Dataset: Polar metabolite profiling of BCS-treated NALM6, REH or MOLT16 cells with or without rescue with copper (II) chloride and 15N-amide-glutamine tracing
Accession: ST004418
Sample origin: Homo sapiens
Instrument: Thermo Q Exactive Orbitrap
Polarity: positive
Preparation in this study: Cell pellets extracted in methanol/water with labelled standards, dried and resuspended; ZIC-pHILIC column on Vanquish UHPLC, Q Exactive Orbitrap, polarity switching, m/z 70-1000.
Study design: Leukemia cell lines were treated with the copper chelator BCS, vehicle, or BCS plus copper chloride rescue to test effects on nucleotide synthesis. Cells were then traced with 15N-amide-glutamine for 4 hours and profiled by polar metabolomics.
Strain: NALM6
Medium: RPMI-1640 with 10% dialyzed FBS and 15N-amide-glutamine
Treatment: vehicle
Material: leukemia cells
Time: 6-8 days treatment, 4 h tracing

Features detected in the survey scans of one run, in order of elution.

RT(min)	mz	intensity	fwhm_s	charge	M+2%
19.91	400.766	1.8e5	11	-	-
19.91	282.145	1.4e5	18	-	-
19.91	228.232	9.2e4	33	-	-
19.91	663.684	8.8e4	9	-	-
19.91	828.645	8.8e4	12	-	-
19.91	584.705	8.5e4	11	-	-
19.91	784.613	8.4e4	9	-	-
19.91	362.810	8.3e4	11	-	-
19.91	212.912	7.9e4	15	-	-
19.91	104.071	7.0e4	36	-	-
19.91	697.684	6.6e4	6	-	-
19.91	764.634	6.3e4	8	-	-
19.94	420.750	5.2e5	14	-	-
19.94	276.830	5.0e5	11	-	-
19.94	138.920	2.8e5	14	-	-
19.94	144.982	2.6e5	23	-	-
19.94	476.743	1.8e5	8	-	-
19.94	372.750	1.6e5	8	-	-
19.94	176.884	1.6e5	11	-	-
19.94	682.659	1.4e5	11	1	60
19.94	536.683	1.3e5	9	-	-
19.94	492.691	1.2e5	9	-	-
19.94	760.631	1.2e5	9	-	-
19.94	478.715	1.1e5	12	-	-
19.94	302.808	1.1e5	12	-	-
19.94	338.830	1.1e5	9	-	-
19.94	662.679	1.1e5	9	-	-
19.94	172.919	1.1e5	14	-	-
19.94	624.721	1.0e5	12	-	-
19.94	544.689	9.7e4	12	-	-
19.94	546.752	9.3e4	15	-	-
19.94	844.613	8.9e4	11	-	-
19.94	768.639	7.7e4	12	-	-
19.94	700.632	7.2e4	6	-	-
19.94	254.864	7.2e4	11	-	-
19.94	318.782	6.8e4	8	-	-
19.94	966.552	6.7e4	9	-	-
19.94	538.681	6.1e4	9	-	-
19.96	232.841	6.2e5	11	-	-
19.96	398.768	4.1e5	11	-	-
19.96	356.777	3.0e5	12	-	-
19.96	460.769	2.8e5	12	-	-
19.96	414.742	2.4e5	9	-	-
19.96	622.723	2.3e5	9	-	-
19.96	250.050	2.3e5	17	-	-
19.96	422.748	2.0e5	14	-	-
19.96	234.839	1.9e5	11	-	-
19.96	498.726	1.9e5	11	-	-
19.96	744.662	1.7e5	11	-	-
19.96	520.708	1.6e5	12	-	-
19.96	452.698	1.5e5	6	-	-
19.96	782.615	1.5e5	11	-	-
19.96	646.704	1.3e5	11	-	-
19.96	560.660	1.3e5	12	-	-
19.96	462.767	1.2e5	11	-	-
19.96	522.707	1.1e5	12	-	-
19.96	146.980	1.0e5	11	-	-
19.96	620.660	9.3e4	9	-	-
19.96	262.855	9.2e4	14	-	-
19.96	798.591	9.1e4	6	-	-
19.96	698.632	8.7e4	9	-	-
19.96	500.724	8.5e4	9	-	-
19.96	578.697	8.0e4	9	-	-
19.96	94.926	7.9e4	12	-	-
19.96	642.642	7.8e4	12	-	-
19.96	514.700	7.4e4	8	-	-
19.96	147.169	6.3e4	33	-	-
